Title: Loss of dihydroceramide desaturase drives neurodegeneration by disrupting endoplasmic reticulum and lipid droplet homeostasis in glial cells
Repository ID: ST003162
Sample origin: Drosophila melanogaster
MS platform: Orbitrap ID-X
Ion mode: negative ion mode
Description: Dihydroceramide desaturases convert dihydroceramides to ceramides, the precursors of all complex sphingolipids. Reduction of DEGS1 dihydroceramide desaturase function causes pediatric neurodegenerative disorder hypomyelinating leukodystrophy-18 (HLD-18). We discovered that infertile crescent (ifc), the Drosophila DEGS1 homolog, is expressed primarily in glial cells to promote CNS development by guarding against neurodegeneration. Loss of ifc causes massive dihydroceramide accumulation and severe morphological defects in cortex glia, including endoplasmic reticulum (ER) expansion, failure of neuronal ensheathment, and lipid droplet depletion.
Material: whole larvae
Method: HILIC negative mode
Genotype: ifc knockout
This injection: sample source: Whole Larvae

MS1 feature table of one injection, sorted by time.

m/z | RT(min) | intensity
98.967 | 3.38 | 6.6e4
108.020 | 3.38 | 5.1e4
137.941 | 3.39 | 4.8e4
187.003 | 3.39 | 2.3e4
136.052 | 3.39 | 2.0e4
152.023 | 3.39 | 1.4e4
147.045 | 3.39 | 9.5e4
103.040 | 3.39 | 3.6e4
196.065 | 3.39 | 1.7e4
92.025 | 3.40 | 5.0e4
76.970 | 3.40 | 4.0e4
157.052 | 3.40 | 3.2e4
137.036 | 3.41 | 1.2e4
165.075 | 3.42 | 1.8e5
200.048 | 3.44 | 6.9e4
90.010 | 3.44 | 4.7e4
91.030 | 3.44 | 3.8e4
116.025 | 3.45 | 5.1e4
130.041 | 3.45 | 2.2e4
165.075 | 3.46 | 1.5e5
172.063 | 3.47 | 2.8e4
141.021 | 3.48 | 6.3e4
132.868 | 3.48 | 5.9e4
138.031 | 3.48 | 5.3e4
141.031 | 3.48 | 3.1e4
121.051 | 3.48 | 2.6e4
225.025 | 3.48 | 2.1e4
97.041 | 3.49 | 8.5e4
129.019 | 3.49 | 6.5e4
92.025 | 3.49 | 4.7e4
178.051 | 3.50 | 1.3e5
165.075 | 3.50 | 1.2e5
92.928 | 3.50 | 4.8e4
88.040 | 3.50 | 4.7e4
157.027 | 3.50 | 1.9e4
122.036 | 3.50 | 1.4e4
134.865 | 3.51 | 3.5e4
94.925 | 3.51 | 3.2e4
196.065 | 3.51 | 2.1e4
130.087 | 3.52 | 6.3e4
113.036 | 3.53 | 2.9e4
129.019 | 3.54 | 6.2e4
72.943 | 3.58 | 1.5e4
70.946 | 3.59 | 1.9e4
130.041 | 3.61 | 1.9e4
199.038 | 3.62 | 1.3e5
152.048 | 3.63 | 2.8e4
198.954 | 3.63 | 1.8e4
99.009 | 3.64 | 5.2e4
92.025 | 3.66 | 5.4e4
157.052 | 3.66 | 3.1e4
168.041 | 3.66 | 1.5e4
208.986 | 3.67 | 1.1e5
97.041 | 3.67 | 8.0e4
129.019 | 3.67 | 7.1e4
116.025 | 3.67 | 5.3e4
305.018 | 3.67 | 3.1e4
441.117 | 3.67 | 3.1e4
201.088 | 3.67 | 1.2e4
98.967 | 3.67 | 9.7e4
210.983 | 3.67 | 3.4e4
229.997 | 3.67 | 2.0e4
142.999 | 3.68 | 6.4e4
92.025 | 3.68 | 5.5e4
99.009 | 3.69 | 5.9e4
110.940 | 3.69 | 3.4e4
151.026 | 3.70 | 1.2e5
129.019 | 3.70 | 7.9e4
88.040 | 3.70 | 4.1e4
99.009 | 3.71 | 5.6e4
156.041 | 3.71 | 2.2e4
134.074 | 3.71 | 2.1e4
166.064 | 3.71 | 1.9e4
130.041 | 3.71 | 1.9e4
134.895 | 3.71 | 1.1e5
142.999 | 3.71 | 6.9e4
111.009 | 3.71 | 3.1e4
441.118 | 3.71 | 2.3e4
181.052 | 3.71 | 1.4e4
89.025 | 3.72 | 1.5e5
202.071 | 3.72 | 2.5e4
208.935 | 3.72 | 2.1e4
269.055 | 3.72 | 1.9e4
92.025 | 3.73 | 5.6e4
157.052 | 3.73 | 2.7e4
196.065 | 3.73 | 1.6e4
267.062 | 3.73 | 1.4e4
535.153 | 3.73 | 1.3e4
112.988 | 3.74 | 1.5e4
267.082 | 3.75 | 4.4e4
840.003 | 3.75 | 1.4e4
571.131 | 3.75 | 9.7e4
226.013 | 3.75 | 3.6e4
863.988 | 3.75 | 1.6e4
173.488 | 3.76 | 2.4e4
841.007 | 3.77 | 1.2e4
202.071 | 3.78 | 4.0e4
366.083 | 3.78 | 2.8e4
94.925 | 3.78 | 2.2e4
304.047 | 3.78 | 1.8e4
274.062 | 3.78 | 1.3e4
441.118 | 3.78 | 1.3e4
571.132 | 3.78 | 1.5e5
98.967 | 3.78 | 9.9e4
268.071 | 3.78 | 8.8e4
166.064 | 3.78 | 3.8e4
134.074 | 3.78 | 3.2e4
506.165 | 3.78 | 2.9e4
134.061 | 3.79 | 1.7e4
135.031 | 3.80 | 1.2e5
254.698 | 3.81 | 7.4e4
92.025 | 3.81 | 5.6e4
202.084 | 3.81 | 3.5e4
168.061 | 3.81 | 2.1e4
178.064 | 3.81 | 1.7e4
167.036 | 3.81 | 1.3e4
269.078 | 3.82 | 5.0e4
267.082 | 3.82 | 5.0e4
267.085 | 3.82 | 1.7e4
135.031 | 3.82 | 1.0e5
506.167 | 3.82 | 3.1e4
572.135 | 3.82 | 2.6e4
535.155 | 3.82 | 2.4e4
248.060 | 3.82 | 1.3e4
189.004 | 3.82 | 1.3e4
976.310 | 3.82 | 1.2e4
228.010 | 3.82 | 1.2e4
487.650 | 3.83 | 2.7e4
344.035 | 3.83 | 2.2e4
218.033 | 3.83 | 2.0e4
267.099 | 3.83 | 1.8e4
486.642 | 3.83 | 1.3e4
135.030 | 3.84 | 7.5e4
98.967 | 3.85 | 9.5e4
173.489 | 3.85 | 2.4e4
178.064 | 3.85 | 1.3e4
136.071 | 3.85 | 1.2e4
256.094 | 3.85 | 8.3e4
216.036 | 3.85 | 6.5e4
202.071 | 3.85 | 2.5e4
258.057 | 3.85 | 1.4e4
164.072 | 3.86 | 1.3e5
152.996 | 3.86 | 5.0e4
388.172 | 3.86 | 4.5e4
130.957 | 3.86 | 1.9e4
242.115 | 3.86 | 1.4e4
170.997 | 3.86 | 1.4e4
166.064 | 3.87 | 5.6e4
202.086 | 3.87 | 2.9e4
164.012 | 3.87 | 1.7e4
202.088 | 3.87 | 1.5e4
196.065 | 3.87 | 1.2e4
149.045 | 3.88 | 8.3e4
117.019 | 3.88 | 2.4e4
686.143 | 3.88 | 1.6e4
227.023 | 3.88 | 1.4e4
173.009 | 3.88 | 1.6e5
116.072 | 3.88 | 7.4e4
187.098 | 3.88 | 7.0e4
173.057 | 3.88 | 6.5e4
174.077 | 3.88 | 5.8e4
92.025 | 3.88 | 4.6e4
233.078 | 3.88 | 4.4e4
155.046 | 3.88 | 2.8e4
273.062 | 3.88 | 2.6e4
314.101 | 3.88 | 2.1e4
201.054 | 3.88 | 1.3e4
380.156 | 3.88 | 1.2e4
163.061 | 3.89 | 8.1e4
202.056 | 3.89 | 1.7e4
278.124 | 3.90 | 5.2e4
175.072 | 3.90 | 3.7e4
188.093 | 3.90 | 3.3e4
126.935 | 3.90 | 1.8e4
342.567 | 3.90 | 1.3e4
149.046 | 3.91 | 1.6e5
293.114 | 3.91 | 9.7e4
141.021 | 3.91 | 6.7e4
88.004 | 3.91 | 4.6e4
116.035 | 3.91 | 4.4e4
242.078 | 3.91 | 2.8e4
125.036 | 3.91 | 2.4e4
130.041 | 3.91 | 2.3e4
279.099 | 3.91 | 2.0e4
173.488 | 3.91 | 1.9e4
247.002 | 3.91 | 1.9e4
299.099 | 3.91 | 1.8e4
197.082 | 3.91 | 1.8e4
251.077 | 3.91 | 1.8e4
276.120 | 3.91 | 1.6e4
219.087 | 3.91 | 1.4e4
81.046 | 3.91 | 1.4e4
205.083 | 3.92 | 8.9e4
98.967 | 3.92 | 8.4e4
249.062 | 3.92 | 7.9e4
97.041 | 3.92 | 6.6e4
315.072 | 3.92 | 3.8e4
283.030 | 3.92 | 2.6e4
258.073 | 3.92 | 2.5e4
199.028 | 3.92 | 2.4e4
